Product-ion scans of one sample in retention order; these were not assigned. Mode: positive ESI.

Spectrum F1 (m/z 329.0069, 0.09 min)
strong (>30%): 98.9840 174.9905 252.9962 329.0043
medium (5-30%): 176.9876 180.9861 247.0058 250.9983 268.2641
weak (<5%): 80.9737 128.9511 154.0675 165.0494 225.0725 246.9210 262.9821 311.1470 311.2205

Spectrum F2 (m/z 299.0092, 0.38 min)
strong (>30%): 134.9992
medium (5-30%): 186.9953 217.0000 258.9504
weak (<5%): 130.9346 217.0745

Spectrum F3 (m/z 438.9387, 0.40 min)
strong (>30%): 202.9686 274.9309 438.9384
medium (5-30%): 120.9653 186.9946 356.9366
weak (<5%): 104.9916 135.0013 275.0667 275.0963 275.1247 290.9026 299.0063 357.0712 357.0974 357.1675 378.9559

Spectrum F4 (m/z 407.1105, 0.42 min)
strong (>30%): 407.1102
medium (5-30%): 144.9263 160.9008 325.0316 325.0791
weak (<5%): 112.8931 166.9488 171.0262 242.9628 242.9839 243.0583 243.0995 246.8983 259.0488 309.0794 324.9073 324.9605 364.9330

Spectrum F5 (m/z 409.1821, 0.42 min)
strong (>30%): 186.9948 244.9542 245.1114 268.9982 292.2048 311.0666 326.9163 327.0408 349.1534
medium (5-30%): 104.9921 245.0500 310.8548 326.9418 327.0955 327.1511 327.1702

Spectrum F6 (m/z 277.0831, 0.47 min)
strong (>30%): 157.0485 277.0833
medium (5-30%): 96.9222 98.9758 112.8951 115.0402 203.0889 228.1279 231.1059 235.1722
weak (<5%): 128.9528 133.0708 135.1176 138.0943 139.0007 183.1115 242.1830 259.1842

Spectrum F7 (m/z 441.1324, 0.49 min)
strong (>30%): 441.1325
weak (<5%): 144.9256 276.9207 277.1403 298.9478 380.9129 380.9584

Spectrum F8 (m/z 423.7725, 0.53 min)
strong (>30%): 378.2666
medium (5-30%): 57.0878 145.0908 222.0753 323.1608 364.1118 377.2691 379.2751 407.3330
weak (<5%): 294.2083 304.1876

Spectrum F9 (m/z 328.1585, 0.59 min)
strong (>30%): 98.9832 328.1589
medium (5-30%): 57.0727 65.0439 88.1133 153.0744 172.1253 174.9910 175.9925 189.1280 216.0260 250.9997 252.0014 293.2133 293.2346
weak (<5%): 95.0515 253.0015 310.1759

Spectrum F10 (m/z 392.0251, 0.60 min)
strong (>30%): 376.2596
medium (5-30%): 149.0215 375.2409
weak (<5%): 57.0737 150.0251 167.0336 209.1248 292.2068 293.1923 302.1888 357.0483

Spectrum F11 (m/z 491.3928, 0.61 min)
strong (>30%): 409.1597 491.3943
medium (5-30%): 116.1093 116.1425 376.2564 377.2521 431.1413
weak (<5%): 379.1643 410.1721 431.1712 435.2278

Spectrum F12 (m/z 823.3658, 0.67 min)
strong (>30%): 437.1940 823.3757
medium (5-30%): 409.1648

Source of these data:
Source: Homo sapiens
Sample: material: cells; strain: Huh7 Lok cell line; dose: 200 uM; method: QTOF positive mode; time: 24 h; genotype: empty vector; treatment: oleic acid; medium: delipidated serum DMEM
Title: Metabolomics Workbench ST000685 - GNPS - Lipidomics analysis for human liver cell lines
